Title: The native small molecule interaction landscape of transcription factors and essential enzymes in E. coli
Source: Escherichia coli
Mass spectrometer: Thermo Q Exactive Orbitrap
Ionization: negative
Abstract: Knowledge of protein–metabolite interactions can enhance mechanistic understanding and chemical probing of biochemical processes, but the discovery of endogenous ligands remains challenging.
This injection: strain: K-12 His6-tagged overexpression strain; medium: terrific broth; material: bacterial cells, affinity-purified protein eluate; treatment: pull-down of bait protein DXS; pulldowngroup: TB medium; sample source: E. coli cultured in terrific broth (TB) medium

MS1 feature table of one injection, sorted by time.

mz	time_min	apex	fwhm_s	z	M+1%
166.039	0.10	1.2e4	45	-	-
405.286	0.19	9.2e3	6	-	-
274.887	0.23	1.5e4	26	-	-
236.173	0.23	1.1e4	14	-	-
202.071	0.23	9.7e3	14	-	-
296.919	0.25	1.1e4	14	-	-
492.808	0.25	8.0e3	10	-	-
134.024	0.27	1.2e4	32	-	-
245.191	0.27	1.2e4	23	-	-
144.102	0.27	1.1e4	12	-	-
157.068	0.27	1.0e4	18	-	-
130.094	0.27	9.5e3	6	-	-
107.016	0.30	1.2e4	39	-	-
202.952	0.30	1.1e4	18	-	-
297.170	0.32	1.0e4	19	-	-
275.880	0.34	1.3e4	24	-	-
452.816	0.34	9.9e3	10	-	-
267.233	0.34	9.1e3	13	-	-
196.082	0.36	1.3e4	42	-	-
311.295	0.38	1.1e4	32	-	-
174.084	0.38	9.3e3	9	-	-
194.978	0.40	1.5e4	26	-	-
285.170	0.40	1.1e4	8	-	-
197.909	0.43	1.3e4	36	-	-
348.866	0.43	1.2e4	23	-	-
280.983	0.43	1.0e4	10	-	-
162.913	0.43	9.9e3	14	-	-
313.078	0.45	1.1e4	14	-	-
296.823	0.47	1.1e4	15	-	-
405.286	0.47	1.1e4	14	-	-
135.080	0.47	1.0e4	31	-	-
161.023	0.47	9.2e3	14	-	-
336.816	0.49	1.3e4	39	-	-
439.790	0.51	1.2e4	27	-	-
163.024	0.51	1.1e4	21	-	-
180.066	0.55	9.7e3	18	-	-
164.034	0.55	9.4e3	41	-	-
156.074	0.58	1.1e4	14	-	-
1281.976	0.60	1.3e4	15	-	-
130.094	0.62	1.2e4	22	-	-
282.948	0.62	1.1e4	32	-	-
144.991	0.62	1.1e4	40	-	-
313.079	0.64	1.1e4	9	-	-
270.252	0.66	1.2e4	15	-	-
277.144	0.66	1.2e4	21	-	-
171.977	0.66	1.2e4	23	-	-
267.160	0.68	1.1e4	10	-	-
216.853	0.70	1.2e5	45	-	-
161.912	0.70	7.5e4	46	-	-
146.992	0.70	1.6e4	35	-	-
368.871	0.70	1.4e4	39	-	-
148.039	0.70	1.2e4	41	-	-
145.040	0.73	1.2e4	8	-	-
215.147	0.73	1.2e4	10	-	-
356.001	0.73	1.0e4	13	-	-
144.102	0.73	9.2e3	10	-	-
118.050	0.75	5.3e4	51	-	-
200.136	0.75	1.4e4	19	-	-
141.029	0.75	1.1e4	9	-	-
216.033	0.77	1.5e4	35	-	-
205.086	0.77	1.5e4	21	-	-
132.922	0.77	1.3e4	36	-	-
297.959	0.77	1.1e4	22	-	-
160.909	0.77	9.3e3	13	-	-
286.002	0.79	2.7e4	17	-	-
214.859	0.79	1.4e4	39	-	-
221.118	0.79	1.1e4	13	-	-
237.113	0.79	1.0e4	5	-	-
241.976	0.81	4.5e4	21	-	-
124.990	0.81	1.4e4	17	-	-
152.071	0.85	1.2e4	5	-	-
144.974	0.87	9.5e4	5	-	-
169.032	0.90	1.1e5	5	-	-
208.934	0.90	4.5e4	6	-	-
239.113	0.92	1.1e5	6	-	-
158.992	0.92	9.4e4	6	-	-
191.019	0.92	9.2e4	5	-	-
226.986	0.92	4.9e4	17	-	-
143.034	0.94	1.7e5	7	-	-
152.001	0.94	1.7e5	7	-	-
187.060	0.94	1.6e5	6	-	-
267.108	0.94	1.5e5	5	-	-
294.824	0.94	1.5e5	5	-	-
352.783	0.94	1.4e5	5	-	-
185.045	0.94	1.4e5	4	-	-
160.060	0.94	1.4e5	11	-	-
292.827	0.94	1.4e5	5	-	-
279.108	0.94	1.3e5	5	-	-
169.050	0.94	1.3e5	6	-	-
170.045	0.94	1.3e5	5	-	-
217.071	0.94	1.2e5	6	-	-
189.076	0.94	1.2e5	5	-	-
171.029	0.94	1.2e5	5	-	-
114.018	0.94	1.1e5	6	-	-
184.061	0.94	1.1e5	4	-	-
215.055	0.94	1.0e5	5	-	-
158.045	0.94	1.0e5	4	-	-
288.778	0.94	1.0e5	5	-	-
124.039	0.94	9.5e4	5	-	-
175.024	0.94	8.6e4	5	-	-
